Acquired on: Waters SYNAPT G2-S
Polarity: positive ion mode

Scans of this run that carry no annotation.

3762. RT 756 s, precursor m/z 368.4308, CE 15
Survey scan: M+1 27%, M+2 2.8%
mass <- c(368.431, 121.058, 189.976, 67.990, 70.076, 319.280, 279.793, 167.813, 342.013, 63.990, 286.102, 152.827, 167.032, 195.205, 58.031, 171.211, 107.874, 119.080)
int <- c(1.000, 0.062, 0.047, 0.037, 0.036, 0.036, 0.035, 0.034, 0.034, 0.033, 0.033, 0.031, 0.029, 0.028, 0.027, 0.027, 0.026, 0.024)

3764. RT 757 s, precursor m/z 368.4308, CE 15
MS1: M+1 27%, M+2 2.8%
mass <- c(368.431, 347.371, 147.112, 297.799, 335.079, 311.205, 197.041, 173.126, 247.164, 105.064, 131.963, 121.057, 99.037, 260.251, 352.174, 184.883, 233.197, 129.067)
int <- c(1.000, 0.064, 0.056, 0.037, 0.036, 0.032, 0.031, 0.030, 0.029, 0.025, 0.024, 0.023, 0.023, 0.021, 0.021, 0.019, 0.018, 0.018)

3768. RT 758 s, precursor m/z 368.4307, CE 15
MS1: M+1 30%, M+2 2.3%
mass <- c(368.431, 197.053, 331.106, 117.065, 349.710, 118.106, 341.084, 313.220, 211.007, 281.228, 311.206, 62.915, 353.119, 151.108, 243.973, 277.997, 92.020, 305.833)
int <- c(1.000, 0.070, 0.060, 0.054, 0.049, 0.035, 0.034, 0.032, 0.030, 0.030, 0.028, 0.027, 0.027, 0.025, 0.025, 0.025, 0.024, 0.024)

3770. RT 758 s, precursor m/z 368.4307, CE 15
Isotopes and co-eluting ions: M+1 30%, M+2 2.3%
mass <- c(368.433, 283.261, 162.134, 121.095, 148.114, 205.194, 328.088, 209.111, 222.935, 105.064, 268.259, 334.181, 149.126, 211.058, 247.003, 331.142, 331.225, 158.097)
int <- c(1.000, 0.081, 0.058, 0.045, 0.041, 0.035, 0.035, 0.032, 0.032, 0.029, 0.027, 0.027, 0.025, 0.024, 0.024, 0.022, 0.021, 0.020)

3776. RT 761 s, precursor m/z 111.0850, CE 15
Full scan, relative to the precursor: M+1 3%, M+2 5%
mass <- c(99.940, 98.955)
int <- c(1.000, 0.882)

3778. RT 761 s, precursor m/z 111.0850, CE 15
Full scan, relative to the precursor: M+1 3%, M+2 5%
mass <- c(70.059, 111.085, 97.948, 98.954)
int <- c(1.000, 0.553, 0.377, 0.188)

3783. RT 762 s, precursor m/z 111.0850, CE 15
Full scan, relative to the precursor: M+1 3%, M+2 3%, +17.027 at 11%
mass <- c(51.027, 69.084, 81.109, 61.963, 101.887, 98.958, 72.940, 95.930, 50.941, 88.979, 97.039, 73.091, 104.107, 69.079, 96.983, 106.055)
int <- c(1.000, 0.925, 0.849, 0.775, 0.750, 0.649, 0.575, 0.525, 0.500, 0.500, 0.500, 0.425, 0.413, 0.375, 0.375, 0.350)

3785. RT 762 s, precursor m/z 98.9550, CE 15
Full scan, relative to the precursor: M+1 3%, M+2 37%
mass <- c(62.229, 76.589)
int <- c(1.000, 0.605)

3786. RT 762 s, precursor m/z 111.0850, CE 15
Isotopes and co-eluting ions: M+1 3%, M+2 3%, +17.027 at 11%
mass <- c(111.086, 98.954, 95.055, 99.939, 98.958, 72.930)
int <- c(1.000, 0.332, 0.198, 0.198, 0.168, 0.156)

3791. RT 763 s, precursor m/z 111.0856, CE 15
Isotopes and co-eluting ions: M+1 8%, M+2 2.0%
mass <- c(111.087, 98.944, 107.099, 60.065, 98.957, 71.049)
int <- c(1.000, 0.487, 0.351, 0.338, 0.324, 0.203)

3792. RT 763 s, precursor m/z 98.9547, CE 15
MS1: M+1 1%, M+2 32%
mass <- c(94.579)
int <- c(1.000)

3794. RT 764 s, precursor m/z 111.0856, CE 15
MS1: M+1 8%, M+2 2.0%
mass <- c(111.085, 98.956)
int <- c(1.000, 0.407)

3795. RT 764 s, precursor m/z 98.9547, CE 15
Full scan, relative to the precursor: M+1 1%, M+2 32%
mass <- c(83.934)
int <- c(1.000)

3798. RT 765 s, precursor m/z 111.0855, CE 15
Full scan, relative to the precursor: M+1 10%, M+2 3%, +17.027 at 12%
mass <- c(111.084, 111.089, 81.083, 81.929)
int <- c(1.000, 0.430, 0.208, 0.208)

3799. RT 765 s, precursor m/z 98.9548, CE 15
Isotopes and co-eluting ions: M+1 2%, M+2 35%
mass <- c(71.260)
int <- c(1.000)

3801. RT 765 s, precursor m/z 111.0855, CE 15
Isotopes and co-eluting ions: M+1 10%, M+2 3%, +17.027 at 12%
mass <- c(95.947, 111.084, 69.038)
int <- c(1.000, 0.595, 0.514)

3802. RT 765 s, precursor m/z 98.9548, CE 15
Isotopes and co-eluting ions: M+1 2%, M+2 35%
mass <- c(52.870)
int <- c(1.000)

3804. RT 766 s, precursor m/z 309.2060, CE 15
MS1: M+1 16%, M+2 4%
mass <- c(309.206, 155.043, 60.002, 301.842, 148.081, 141.022, 289.318, 105.901, 158.881, 208.196, 112.082, 186.092, 194.062, 221.007, 172.039, 233.913, 80.028, 83.106)
int <- c(1.000, 0.828, 0.740, 0.728, 0.703, 0.615, 0.577, 0.564, 0.552, 0.552, 0.540, 0.540, 0.540, 0.540, 0.514, 0.514, 0.502, 0.502)

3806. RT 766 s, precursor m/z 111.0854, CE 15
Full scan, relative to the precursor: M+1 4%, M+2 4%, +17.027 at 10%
mass <- c(70.059, 111.085, 97.948, 100.949, 84.936, 72.930)
int <- c(1.000, 0.682, 0.273, 0.242, 0.227, 0.212)

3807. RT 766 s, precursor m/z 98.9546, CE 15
mass <- c(60.650)
int <- c(1.000)

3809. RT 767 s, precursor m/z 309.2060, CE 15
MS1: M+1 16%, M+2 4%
mass <- c(309.203, 244.265, 309.209, 293.741, 153.088, 135.145, 143.068, 145.097, 158.990, 197.183, 209.028, 207.114, 265.118, 98.053, 255.136, 169.097, 254.925, 206.001)
int <- c(1.000, 0.414, 0.385, 0.373, 0.269, 0.262, 0.255, 0.235, 0.221, 0.214, 0.207, 0.200, 0.200, 0.186, 0.173, 0.159, 0.152, 0.145)

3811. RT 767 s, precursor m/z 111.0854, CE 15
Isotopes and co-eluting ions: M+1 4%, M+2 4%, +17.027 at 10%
mass <- c(96.064, 98.955, 109.069, 96.942, 81.929)
int <- c(1.000, 0.404, 0.404, 0.319, 0.298)

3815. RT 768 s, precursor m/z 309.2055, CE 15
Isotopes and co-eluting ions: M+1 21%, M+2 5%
mass <- c(309.208, 203.093, 67.006, 302.270, 92.960, 180.148, 91.058, 279.139, 168.988, 210.204, 286.136, 134.136, 205.015, 70.914, 159.988, 290.224, 115.893, 128.050)
int <- c(1.000, 0.909, 0.898, 0.693, 0.557, 0.534, 0.500, 0.500, 0.477, 0.466, 0.466, 0.455, 0.432, 0.398, 0.398, 0.398, 0.386, 0.386)

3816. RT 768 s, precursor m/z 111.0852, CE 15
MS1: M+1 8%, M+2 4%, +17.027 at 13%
mass <- c(111.085, 79.022)
int <- c(1.000, 0.120)

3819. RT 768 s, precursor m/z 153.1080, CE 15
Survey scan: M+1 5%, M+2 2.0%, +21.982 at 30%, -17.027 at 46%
mass <- c(112.056, 112.082, 153.109, 113.958, 111.084, 109.067, 70.059, 70.933, 52.030)
int <- c(1.000, 0.684, 0.643, 0.275, 0.255, 0.235, 0.224, 0.163, 0.143)

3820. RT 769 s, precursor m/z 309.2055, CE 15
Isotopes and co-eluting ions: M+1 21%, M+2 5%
mass <- c(156.992, 123.070, 189.776, 270.134, 249.086, 252.145, 167.081, 309.210, 96.955, 202.075, 105.064, 146.067, 174.072, 270.088, 152.114, 204.134, 281.051, 83.042)
int <- c(1.000, 0.869, 0.738, 0.688, 0.606, 0.558, 0.524, 0.524, 0.508, 0.492, 0.459, 0.459, 0.443, 0.426, 0.377, 0.377, 0.377, 0.374)

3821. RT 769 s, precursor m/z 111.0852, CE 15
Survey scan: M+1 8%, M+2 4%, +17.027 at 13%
mass <- c(95.055, 111.086)
int <- c(1.000, 0.500)

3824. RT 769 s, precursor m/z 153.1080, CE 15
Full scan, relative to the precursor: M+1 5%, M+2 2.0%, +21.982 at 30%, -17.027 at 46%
mass <- c(153.108, 108.049, 137.076, 111.966, 126.096, 72.931, 137.056, 87.996, 98.063)
int <- c(1.000, 0.461, 0.255, 0.216, 0.216, 0.206, 0.206, 0.157, 0.147)

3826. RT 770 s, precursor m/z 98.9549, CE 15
mass <- c(80.899, 69.062, 57.056, 58.979, 87.999, 57.956, 70.045, 69.917, 93.924, 88.988, 82.896, 53.059, 78.969, 50.929)
int <- c(1.000, 0.933, 0.761, 0.696, 0.696, 0.630, 0.609, 0.522, 0.522, 0.478, 0.413, 0.348, 0.326, 0.304)

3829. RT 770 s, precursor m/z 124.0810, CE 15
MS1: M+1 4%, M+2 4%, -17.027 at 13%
mass <- c(124.078, 108.062, 96.062)
int <- c(1.000, 0.488, 0.417)

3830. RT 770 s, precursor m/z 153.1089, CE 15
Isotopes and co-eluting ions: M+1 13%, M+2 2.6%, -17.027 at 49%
mass <- c(111.086, 72.074, 113.084, 112.082, 114.958, 119.977, 136.082, 128.054, 153.110)
int <- c(1.000, 0.896, 0.896, 0.667, 0.562, 0.479, 0.438, 0.396, 0.354)

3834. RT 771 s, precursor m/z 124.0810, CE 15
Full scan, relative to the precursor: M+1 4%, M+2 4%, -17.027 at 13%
mass <- c(97.069, 84.046, 109.032, 112.053, 124.080, 98.064)
int <- c(1.000, 0.698, 0.512, 0.442, 0.442, 0.395)

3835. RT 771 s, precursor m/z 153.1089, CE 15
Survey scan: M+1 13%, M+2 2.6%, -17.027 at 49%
mass <- c(112.143, 72.073, 129.041, 127.057, 153.109, 121.057, 142.046, 109.070, 119.093, 72.932, 113.957, 114.096, 126.100)
int <- c(1.000, 0.719, 0.684, 0.614, 0.509, 0.491, 0.474, 0.404, 0.368, 0.333, 0.333, 0.316, 0.246)

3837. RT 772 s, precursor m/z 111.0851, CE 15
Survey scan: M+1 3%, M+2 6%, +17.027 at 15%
mass <- c(111.086, 78.993, 66.938, 83.878, 99.044, 61.914, 98.953, 92.993, 58.894, 51.972, 57.971, 73.953, 59.920, 107.919, 53.045, 101.896, 64.996, 50.964)
int <- c(1.000, 0.639, 0.487, 0.470, 0.370, 0.353, 0.328, 0.302, 0.202, 0.198, 0.193, 0.185, 0.177, 0.166, 0.160, 0.160, 0.149, 0.149)

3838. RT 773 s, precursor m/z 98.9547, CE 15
mass <- c(79.124)
int <- c(1.000)

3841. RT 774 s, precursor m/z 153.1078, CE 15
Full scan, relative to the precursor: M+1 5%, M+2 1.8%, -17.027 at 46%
mass <- c(153.111, 110.066, 112.080, 113.956, 153.107, 84.075, 126.095)
int <- c(1.000, 0.509, 0.434, 0.434, 0.381, 0.369, 0.358)

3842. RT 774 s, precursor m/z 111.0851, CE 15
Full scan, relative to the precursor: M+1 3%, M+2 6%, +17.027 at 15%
mass <- c(111.086, 96.060, 86.934, 98.058, 70.061)
int <- c(1.000, 0.439, 0.385, 0.286, 0.285)

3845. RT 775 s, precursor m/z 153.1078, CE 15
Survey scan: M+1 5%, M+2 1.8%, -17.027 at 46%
mass <- c(112.081, 119.914, 83.050, 84.024, 105.037, 153.108, 126.093, 72.075, 113.958, 95.052)
int <- c(1.000, 0.750, 0.696, 0.518, 0.464, 0.428, 0.339, 0.322, 0.322, 0.268)

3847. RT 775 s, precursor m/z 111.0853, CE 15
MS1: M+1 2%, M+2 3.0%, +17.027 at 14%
mass <- c(64.963, 97.948, 111.086, 108.109, 100.951, 88.994, 72.910, 107.089, 93.035, 69.916, 79.061, 64.073, 98.112, 101.004, 93.996, 100.947, 76.956, 73.043)
int <- c(1.000, 0.932, 0.864, 0.818, 0.770, 0.750, 0.727, 0.682, 0.636, 0.542, 0.523, 0.500, 0.500, 0.500, 0.477, 0.458, 0.455, 0.432)

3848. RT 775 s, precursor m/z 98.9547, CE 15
mass <- c(72.518, 66.917, 74.468)
int <- c(1.000, 0.923, 0.615)

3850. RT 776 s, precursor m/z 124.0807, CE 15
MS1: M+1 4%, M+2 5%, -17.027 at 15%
mass <- c(119.134, 83.054, 111.088, 50.913, 108.911, 85.105)
int <- c(1.000, 0.935, 0.580, 0.548, 0.484, 0.452)

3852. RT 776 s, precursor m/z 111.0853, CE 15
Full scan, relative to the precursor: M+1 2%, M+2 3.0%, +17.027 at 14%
mass <- c(106.135, 79.180, 87.227)
int <- c(1.000, 0.484, 0.452)

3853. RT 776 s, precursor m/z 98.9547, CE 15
mass <- c(79.754)
int <- c(1.000)

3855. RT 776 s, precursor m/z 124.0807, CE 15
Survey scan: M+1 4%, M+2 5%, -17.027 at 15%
mass <- c(124.080, 111.410)
int <- c(1.000, 0.652)

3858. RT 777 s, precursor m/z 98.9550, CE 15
mass <- c(84.926, 51.021, 64.882, 70.994, 69.998, 75.980, 96.933, 81.006, 84.111, 85.096, 84.077, 84.084, 83.877)
int <- c(1.000, 0.758, 0.655, 0.655, 0.534, 0.379, 0.355, 0.345, 0.293, 0.276, 0.259, 0.259, 0.241)

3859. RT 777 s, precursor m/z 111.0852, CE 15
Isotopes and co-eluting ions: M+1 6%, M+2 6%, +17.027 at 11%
mass <- c(67.030, 101.943, 111.087, 70.057, 96.049, 95.055)
int <- c(1.000, 0.752, 0.752, 0.662, 0.613, 0.549)

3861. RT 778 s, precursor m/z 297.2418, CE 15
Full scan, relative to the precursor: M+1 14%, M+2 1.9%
mass <- c(253.121, 171.076, 205.814, 238.035, 143.053, 143.067, 141.053, 232.179, 156.052, 119.079, 196.083, 211.074, 238.041, 282.115, 99.064, 214.097, 218.997, 283.867)
int <- c(1.000, 0.982, 0.946, 0.909, 0.873, 0.818, 0.800, 0.800, 0.673, 0.637, 0.582, 0.564, 0.564, 0.564, 0.527, 0.509, 0.509, 0.509)

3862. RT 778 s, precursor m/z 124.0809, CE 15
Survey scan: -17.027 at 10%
mass <- c(124.082, 119.130, 93.050)
int <- c(1.000, 0.227, 0.145)

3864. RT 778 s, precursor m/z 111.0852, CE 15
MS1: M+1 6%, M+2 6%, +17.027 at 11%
mass <- c(111.087, 98.954, 94.042, 96.062, 97.056, 70.059, 99.959, 84.984)
int <- c(1.000, 0.927, 0.551, 0.490, 0.478, 0.377, 0.304, 0.203)

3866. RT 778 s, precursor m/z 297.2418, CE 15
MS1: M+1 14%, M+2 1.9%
mass <- c(176.872, 258.983, 214.036, 216.125, 137.061, 153.862, 216.967, 257.062, 89.030, 112.982, 127.051, 169.033, 173.087, 257.123, 213.109, 257.017, 264.094, 147.109)
int <- c(1.000, 0.920, 0.889, 0.825, 0.714, 0.619, 0.619, 0.619, 0.556, 0.508, 0.506, 0.492, 0.492, 0.460, 0.444, 0.444, 0.444, 0.413)

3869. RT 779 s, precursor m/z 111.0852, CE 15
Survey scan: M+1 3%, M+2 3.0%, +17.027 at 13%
mass <- c(105.908, 88.007, 86.090, 93.010, 78.889, 56.054, 58.977, 85.104, 94.055, 70.057, 97.891, 68.903, 98.956, 101.932, 111.087, 82.875, 53.917)
int <- c(1.000, 0.488, 0.476, 0.439, 0.415, 0.317, 0.268, 0.253, 0.244, 0.232, 0.230, 0.219, 0.219, 0.207, 0.205, 0.195, 0.183)

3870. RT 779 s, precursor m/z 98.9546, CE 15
mass <- c(50.075)
int <- c(1.000)

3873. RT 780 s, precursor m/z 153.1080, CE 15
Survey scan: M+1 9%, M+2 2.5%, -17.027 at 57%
mass <- c(153.109, 81.037, 139.025, 124.084, 84.050, 83.054, 99.060, 112.080, 114.060, 142.069, 98.064, 113.959, 151.047)
int <- c(1.000, 0.625, 0.516, 0.469, 0.453, 0.436, 0.406, 0.391, 0.359, 0.297, 0.274, 0.250, 0.234)

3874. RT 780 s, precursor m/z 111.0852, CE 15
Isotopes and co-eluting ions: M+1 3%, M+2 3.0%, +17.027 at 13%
mass <- c(111.085, 95.055, 95.043, 97.947, 101.001)
int <- c(1.000, 0.250, 0.203, 0.190, 0.190)

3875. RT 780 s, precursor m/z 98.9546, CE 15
mass <- c(72.929)
int <- c(1.000)

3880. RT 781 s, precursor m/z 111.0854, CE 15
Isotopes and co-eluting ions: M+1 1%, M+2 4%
mass <- c(89.899, 111.086, 111.083, 98.953, 64.028, 99.086, 109.016, 96.897, 76.045, 89.120, 76.079, 63.884, 76.927, 101.955, 104.089, 82.072, 51.976, 107.845)
int <- c(1.000, 0.825, 0.431, 0.395, 0.342, 0.316, 0.228, 0.207, 0.193, 0.184, 0.171, 0.167, 0.167, 0.167, 0.167, 0.146, 0.140, 0.140)

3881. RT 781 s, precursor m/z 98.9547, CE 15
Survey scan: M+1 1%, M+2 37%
mass <- c(76.782, 65.671, 55.040, 54.240, 77.242)
int <- c(1.000, 0.917, 0.833, 0.478, 0.406)

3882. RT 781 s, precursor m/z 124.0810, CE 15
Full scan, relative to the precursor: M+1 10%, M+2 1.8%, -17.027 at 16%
mass <- c(120.819, 124.082, 83.181)
int <- c(1.000, 0.812, 0.282)

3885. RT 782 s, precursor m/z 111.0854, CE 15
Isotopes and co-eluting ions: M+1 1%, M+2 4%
mass <- c(97.947, 70.058)
int <- c(1.000, 0.553)

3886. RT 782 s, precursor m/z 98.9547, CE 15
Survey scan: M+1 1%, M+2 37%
mass <- c(50.764)
int <- c(1.000)

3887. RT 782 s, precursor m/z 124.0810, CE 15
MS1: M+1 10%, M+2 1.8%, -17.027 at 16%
mass <- c(124.081, 80.044, 99.087, 55.048)
int <- c(1.000, 0.465, 0.394, 0.310)

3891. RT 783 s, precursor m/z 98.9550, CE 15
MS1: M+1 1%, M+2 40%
mass <- c(79.021, 93.093, 78.100, 58.069, 71.039, 82.069, 87.948, 54.965, 57.996, 65.891, 55.958, 61.924, 75.082, 91.069, 83.038, 54.082, 64.891, 65.041)
int <- c(1.000, 0.839, 0.605, 0.571, 0.482, 0.482, 0.482, 0.447, 0.393, 0.393, 0.357, 0.352, 0.339, 0.339, 0.286, 0.268, 0.268, 0.268)

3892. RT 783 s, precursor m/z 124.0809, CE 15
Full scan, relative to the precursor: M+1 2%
mass <- c(103.119, 68.042, 110.078, 111.085, 124.077, 110.063)
int <- c(1.000, 0.809, 0.656, 0.591, 0.447, 0.362)

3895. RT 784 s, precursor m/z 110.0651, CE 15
mass <- c(98.954, 110.064, 97.946, 70.390, 61.479)
int <- c(1.000, 0.967, 0.533, 0.520, 0.500)

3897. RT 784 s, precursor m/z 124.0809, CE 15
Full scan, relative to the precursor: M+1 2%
mass <- c(111.087, 68.049, 124.080)
int <- c(1.000, 0.861, 0.833)

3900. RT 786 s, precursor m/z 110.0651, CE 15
mass <- c(95.054, 85.070, 100.006, 110.066, 96.051)
int <- c(1.000, 0.766, 0.733, 0.697, 0.692)

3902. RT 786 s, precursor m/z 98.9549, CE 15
mass <- c(88.000, 87.021, 97.005, 86.085, 67.993, 85.912, 92.962, 54.899, 50.935, 82.890, 90.979, 96.880, 97.052)
int <- c(1.000, 0.672, 0.597, 0.582, 0.567, 0.462, 0.373, 0.354, 0.328, 0.299, 0.239, 0.224, 0.224)

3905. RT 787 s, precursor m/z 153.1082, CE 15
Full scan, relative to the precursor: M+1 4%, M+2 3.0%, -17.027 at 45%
mass <- c(98.063, 153.108, 86.953, 84.075, 114.097, 98.067, 95.053, 99.060)
int <- c(1.000, 0.497, 0.191, 0.173, 0.173, 0.171, 0.154, 0.144)

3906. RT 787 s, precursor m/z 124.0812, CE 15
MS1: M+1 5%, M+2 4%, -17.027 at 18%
mass <- c(56.043, 80.044, 113.221, 94.020)
int <- c(1.000, 0.900, 0.700, 0.633)

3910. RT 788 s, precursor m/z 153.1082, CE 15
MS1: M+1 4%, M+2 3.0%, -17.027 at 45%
mass <- c(153.108, 137.112, 114.111, 123.047, 94.057, 138.108, 113.958, 124.092, 112.106)
int <- c(1.000, 0.397, 0.382, 0.371, 0.321, 0.295, 0.256, 0.215, 0.205)

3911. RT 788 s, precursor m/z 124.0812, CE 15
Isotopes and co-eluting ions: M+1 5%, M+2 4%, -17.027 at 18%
mass <- c(83.040)
int <- c(1.000)

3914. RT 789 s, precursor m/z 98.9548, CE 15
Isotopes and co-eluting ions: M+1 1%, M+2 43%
mass <- c(53.138, 91.760)
int <- c(1.000, 0.915)

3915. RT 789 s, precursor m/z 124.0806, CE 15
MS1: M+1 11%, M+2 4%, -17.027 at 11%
mass <- c(82.057, 84.074, 124.080, 111.078, 96.064)
int <- c(1.000, 0.554, 0.419, 0.309, 0.214)

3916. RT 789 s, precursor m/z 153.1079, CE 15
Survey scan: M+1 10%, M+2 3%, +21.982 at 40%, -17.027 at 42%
mass <- c(111.087, 70.058, 71.054, 135.063, 93.038, 84.038, 153.109, 136.082, 151.051, 114.094)
int <- c(1.000, 0.915, 0.660, 0.596, 0.553, 0.532, 0.489, 0.447, 0.362, 0.340)
